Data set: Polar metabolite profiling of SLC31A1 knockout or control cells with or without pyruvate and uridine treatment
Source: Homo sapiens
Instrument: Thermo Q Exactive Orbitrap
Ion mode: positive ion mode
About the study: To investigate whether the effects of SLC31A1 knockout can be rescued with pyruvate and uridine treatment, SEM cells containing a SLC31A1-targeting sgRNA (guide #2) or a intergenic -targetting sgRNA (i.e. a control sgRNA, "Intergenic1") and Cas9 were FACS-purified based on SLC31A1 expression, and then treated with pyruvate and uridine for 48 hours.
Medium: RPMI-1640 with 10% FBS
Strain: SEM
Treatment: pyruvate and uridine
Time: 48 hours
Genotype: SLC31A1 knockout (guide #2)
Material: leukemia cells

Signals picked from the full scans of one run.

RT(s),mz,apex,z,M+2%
138,365.007,2.1e5,-,-
138,174.149,2.1e5,-,-
138,398.046,2.0e5,-,-
138,227.102,1.8e5,-,-
138,211.108,1.5e5,-,-
138,369.037,1.5e5,-,-
138,367.004,1.4e5,-,-
138,409.029,1.4e5,-,-
138,167.106,1.3e5,-,-
138,220.071,1.1e5,-,-
138,462.966,1.1e5,-,-
138,870.988,1.0e5,-,-
138,353.115,9.7e4,-,-
138,405.139,9.5e4,-,-
138,343.038,9.4e4,-,-
138,484.035,9.1e4,-,-
138,400.242,9.0e4,-,-
138,270.103,8.4e4,-,-
138,787.659,8.3e4,-,-
138,160.133,7.7e4,-,-
138,452.321,7.4e4,-,-
138,414.005,7.3e4,-,-
138,184.169,7.1e4,-,-
138,137.060,5.9e4,-,-
140,266.113,1.8e5,-,-
140,439.026,1.7e5,-,-
140,156.081,8.4e4,-,-
140,136.076,7.7e4,-,-
141,437.045,8.7e4,-,-
141,287.232,7.7e4,-,-
143,394.068,1.9e5,-,-
143,241.082,1.6e5,-,-
143,461.009,1.5e5,-,-
143,568.990,8.6e4,-,-
143,818.634,7.9e4,-,-
143,421.016,7.7e4,-,-
143,785.644,7.5e4,-,-
143,231.123,5.7e4,-,-
144,208.016,2.6e5,-,-
144,133.086,1.9e5,-,-
144,370.045,1.3e5,-,-
144,355.171,1.1e5,-,-
144,194.085,7.0e4,-,-
144,156.102,6.1e4,-,-
146,198.112,1.7e5,-,-
146,177.112,1.6e5,-,-
146,178.097,1.1e5,-,-
146,261.087,1.0e5,-,-
146,181.097,8.6e4,-,-
146,210.013,7.7e4,-,-
146,153.102,6.3e4,-,-
146,139.075,5.4e4,-,-
147,136.063,3.4e5,-,-
147,120.068,3.1e5,-,-
147,168.079,2.1e5,-,-
147,341.140,1.5e5,-,-
147,124.076,1.1e5,-,-
147,181.026,1.1e5,-,-
147,160.076,8.4e4,-,-
147,123.040,5.2e4,-,-
147,341.169,4.8e4,-,-
147,330.053,4.7e4,-,-
149,169.133,3.8e5,-,-
149,355.112,2.3e5,-,-
149,294.054,1.7e5,-,-
149,425.074,6.3e4,-,-
150,88.112,5.1e4,-,-
152,172.133,2.1e5,-,-
152,213.123,1.5e5,-,-
152,167.139,7.6e4,-,-
152,377.094,6.5e4,-,-
152,400.242,6.3e4,-,-
152,303.119,5.4e4,-,-
152,274.201,5.3e4,-,-
153,136.063,2.4e5,-,-
153,167.074,1.7e5,-,-
153,332.330,1.4e5,-,-
153,211.045,1.2e5,-,-
153,173.128,7.1e4,-,-
153,452.320,5.9e4,-,-
153,450.095,5.8e4,-,-
153,364.059,5.3e4,-,-
155,478.090,6.7e4,-,-
155,244.129,6.0e4,-,-
155,310.110,5.6e4,-,-
156,130.086,2.8e5,-,-
156,89.059,1.7e5,-,-
156,376.058,1.0e5,-,-
156,234.077,1.0e5,-,-
156,155.118,9.0e4,-,-
156,183.113,6.9e4,-,-
156,132.102,6.6e4,-,-
156,165.048,5.3e4,-,-
158,347.079,3.1e5,1,-
158,388.056,2.5e5,-,-
158,283.029,2.4e5,-,-
158,299.086,1.8e5,-,-
158,295.091,1.0e5,-,-
158,197.044,7.6e4,-,-
158,186.112,7.1e4,-,-
